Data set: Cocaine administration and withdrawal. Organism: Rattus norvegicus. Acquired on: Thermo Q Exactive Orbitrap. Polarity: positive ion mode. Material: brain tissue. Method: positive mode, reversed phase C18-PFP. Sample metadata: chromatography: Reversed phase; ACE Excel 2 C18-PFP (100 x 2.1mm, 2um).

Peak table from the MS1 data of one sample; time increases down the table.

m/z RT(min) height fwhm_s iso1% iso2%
276.2 3.74 5.5e4 2 - -
869.0 3.74 5.8e4 2 - -
916.5 3.74 4.5e4 3 - -
584.5 3.75 6.7e4 3 - -
797.1 3.75 4.5e4 2 - -
375.2 3.75 4.4e4 4 - -
393.3 3.75 3.2e4 2 - -
781.3 3.75 3.0e4 3 - -
438.2 3.76 6.1e4 2 31 -
504.4 3.76 4.3e4 2 - -
275.3 3.76 4.2e4 4 - -
880.7 3.76 4.1e4 3 - -
749.5 3.76 4.1e4 3 - -
661.2 3.76 4.0e4 2 - -
125.2 3.76 3.6e4 22 - -
831.7 3.76 3.5e4 2 - -
874.0 3.76 9.3e4 4 80 -
891.6 3.76 3.8e4 3 - -
881.3 3.76 3.7e4 3 - -
436.8 3.77 1.0e5 2 - -
852.2 3.77 6.6e4 5 - -
428.2 3.77 3.7e4 3 - -
917.3 3.78 3.9e4 4 - -
314.2 3.78 3.6e4 7 - -
179.2 3.78 3.5e4 30 - -
954.6 3.78 3.2e4 3 - -
315.2 3.78 3.2e4 8 - -
852.7 3.78 5.7e4 4 - -
331.2 3.78 3.1e4 9 - -
848.7 3.79 7.1e4 2 59 -
899.2 3.79 3.1e4 4 89 -
871.6 3.80 4.3e4 2 - -
374.1 3.80 3.2e4 2 - -
165.1 3.80 8.6e4 4 - -
230.1 3.80 6.1e4 3 - -
193.2 3.80 6.0e4 3 - -
526.3 3.80 5.7e4 2 - -
314.9 3.80 5.0e4 3 - -
877.3 3.80 4.0e4 2 59 -
993.8 3.80 3.3e4 3 - -
228.0 3.81 1.1e5 2 23 -
211.1 3.81 6.7e4 4 - -
460.2 3.81 6.0e4 3 - -
460.9 3.81 3.4e4 2 - -
888.6 3.81 3.2e4 3 - -
458.8 3.82 9.4e4 1 - -
386.2 3.82 5.2e4 2 - -
233.2 3.82 3.4e4 7 - -
351.1 3.82 7.5e4 2 - -
875.5 3.82 7.4e4 2 - -
858.8 3.82 6.9e4 3 39 -
459.5 3.82 4.8e4 2 - -
657.1 3.82 4.8e4 4 - -
916.4 3.82 4.7e4 2 - -
316.1 3.82 4.2e4 3 - -
952.4 3.83 7.7e4 2 - -
317.2 3.83 6.0e4 5 - -
930.0 3.83 5.6e4 4 45 -
95.4 3.83 3.9e4 3 - -
890.7 3.83 3.8e4 3 - -
862.9 3.83 3.2e4 4 62 -
876.0 3.83 3.1e4 8 - -
424.9 3.83 3.1e4 5 - -
333.2 3.84 9.1e4 2 - -
952.7 3.84 8.9e4 3 - -
189.1 3.84 6.5e4 2 - -
650.7 3.84 3.4e4 3 - -
761.5 3.84 3.2e4 4 - -
355.2 3.84 3.2e4 2 - -
819.1 3.84 3.2e4 2 - -
714.9 3.84 1.0e5 2 - -
807.8 3.84 3.6e4 2 - -
157.2 3.84 3.3e4 5 - -
898.9 3.84 3.2e4 2 - -
899.6 3.84 3.2e4 4 - -
660.0 3.84 3.2e4 2 - -
857.7 3.85 1.4e5 2 - -
833.9 3.85 3.1e4 4 - -
318.2 3.86 1.5e5 3 - -
628.2 3.86 7.9e4 2 - -
482.3 3.86 5.3e4 3 42 -
403.1 3.86 3.1e4 3 - -
414.2 3.86 3.0e4 2 - -
352.1 3.86 1.4e5 2 19 15
626.0 3.86 1.2e5 2 65 -
625.0 3.86 1.2e5 2 - -
324.2 3.86 1.1e5 2 - -
619.9 3.86 8.4e4 2 64 -
391.1 3.86 7.3e4 2 - -
402.1 3.86 6.2e4 3 - -
472.2 3.86 6.0e4 2 - -
325.2 3.86 5.9e4 2 33 -
404.0 3.86 5.3e4 3 - -
392.1 3.86 5.2e4 2 43 -
410.2 3.86 4.9e4 2 - -
623.5 3.86 4.9e4 2 - -
634.4 3.86 4.2e4 3 - -
985.6 3.86 4.1e4 3 - -
926.6 3.86 3.9e4 2 77 -
928.6 3.86 3.5e4 4 - -
405.1 3.86 3.4e4 3 - -
958.1 3.86 3.3e4 5 - -
412.2 3.86 3.2e4 3 - -
653.0 3.86 3.1e4 3 - -
401.1 3.87 7.3e4 2 - -
725.4 3.87 7.3e4 3 - -
799.7 3.87 4.5e4 3 - -
134.2 3.87 4.3e4 3 - -
411.3 3.87 4.1e4 2 - -
966.1 3.87 4.0e4 3 - -
299.3 3.87 3.7e4 2 - -
980.8 3.88 1.2e5 4 54 15
724.9 3.88 6.7e4 5 - -
740.5 3.88 3.9e4 4 - -
650.4 3.88 3.9e4 4 - -
390.4 3.88 3.8e4 3 - -
976.2 3.89 8.9e4 5 - -
190.1 3.89 7.3e4 3 - -
855.6 3.89 4.0e4 3 - -
173.1 3.89 1.0e5 8 - -
222.1 3.89 6.3e4 4 - -
746.1 3.89 6.3e4 3 46 -
970.7 3.89 4.3e4 2 63 -
978.1 3.89 3.4e4 4 - -
741.4 3.89 3.3e4 3 - -
347.3 3.89 3.1e4 3 - -
504.3 3.91 6.1e4 2 - -
893.5 3.91 3.8e4 2 - -
502.9 3.91 9.1e4 2 - -
147.1 3.91 9.0e4 9 - -
224.1 3.91 6.0e4 3 - -
494.4 3.91 5.4e4 2 - -
283.9 3.91 4.9e4 2 - -
746.3 3.91 3.5e4 1 - -
513.2 3.91 3.5e4 2 - -
672.5 3.91 3.3e4 3 - -
973.3 3.92 1.1e5 4 50 -
274.2 3.92 4.1e4 2 - -
89.3 3.92 4.1e4 5 - -
972.5 3.92 1.3e5 3 65 -
818.7 3.92 4.8e4 2 - -
191.2 3.92 3.2e4 7 - -
293.0 3.93 1.4e5 2 - -
294.2 3.93 1.0e5 2 30 -
810.7 3.93 7.3e4 3 - -
964.0 3.93 6.9e4 3 - -
159.2 3.93 5.8e4 3 - -
211.3 3.93 5.4e4 3 - -
968.5 3.93 3.9e4 3 - -
983.5 3.93 3.6e4 4 - -
975.4 3.94 7.2e4 3 - -
526.5 3.94 5.9e4 2 - -
164.1 3.94 5.5e4 10 - -
904.8 3.94 5.1e4 4 89 -
815.6 3.94 3.9e4 4 - -
789.9 3.94 3.9e4 2 - -
895.1 3.94 3.4e4 3 - -
763.7 3.94 3.3e4 2 - -
276.2 3.94 3.3e4 3 - -
292.3 3.94 3.3e4 3 - -
534.0 3.95 1.4e5 2 - -
855.8 3.95 6.8e4 3 51 -
524.9 3.95 6.2e4 2 42 -
842.3 3.95 5.2e4 3 - -
318.2 3.95 4.7e4 2 - -
892.4 3.95 4.3e4 2 - -
845.5 3.95 4.2e4 3 53 -
811.0 3.95 4.1e4 3 - -
317.2 3.95 4.1e4 2 - -
977.5 3.95 3.9e4 3 65 -
904.1 3.95 3.3e4 6 - -
516.2 3.95 4.0e4 3 - -
824.5 3.95 3.2e4 3 - -
289.2 3.95 3.0e4 6 - -
203.1 3.96 9.1e4 2 - -
305.2 3.96 4.7e4 2 - -
814.0 3.96 4.7e4 3 - -
219.2 3.96 4.1e4 3 - -
821.8 3.96 4.0e4 5 - -
225.2 3.96 3.9e4 3 - -
809.3 3.96 3.3e4 4 - -
811.5 3.96 3.2e4 2 - -
821.4 3.97 6.2e4 2 57 -
836.7 3.97 4.5e4 3 - -
835.7 3.97 4.4e4 3 - -
928.0 3.97 3.4e4 2 - -
975.8 3.97 3.1e4 3 - -
853.7 3.97 3.1e4 2 - -
772.7 3.97 3.5e4 2 - -
843.9 3.97 3.5e4 4 - -
762.8 3.97 3.1e4 2 - -
901.1 3.98 3.6e4 4 - -
546.9 3.99 8.5e4 2 - -
242.1 3.99 4.5e4 2 - -
933.3 3.99 3.8e4 2 - -
538.4 3.99 3.5e4 3 - -
376.3 3.99 3.0e4 3 - -
298.3 4.01 3.4e4 2 - -
785.6 4.01 3.9e4 4 - -
374.3 4.01 3.5e4 2 - -
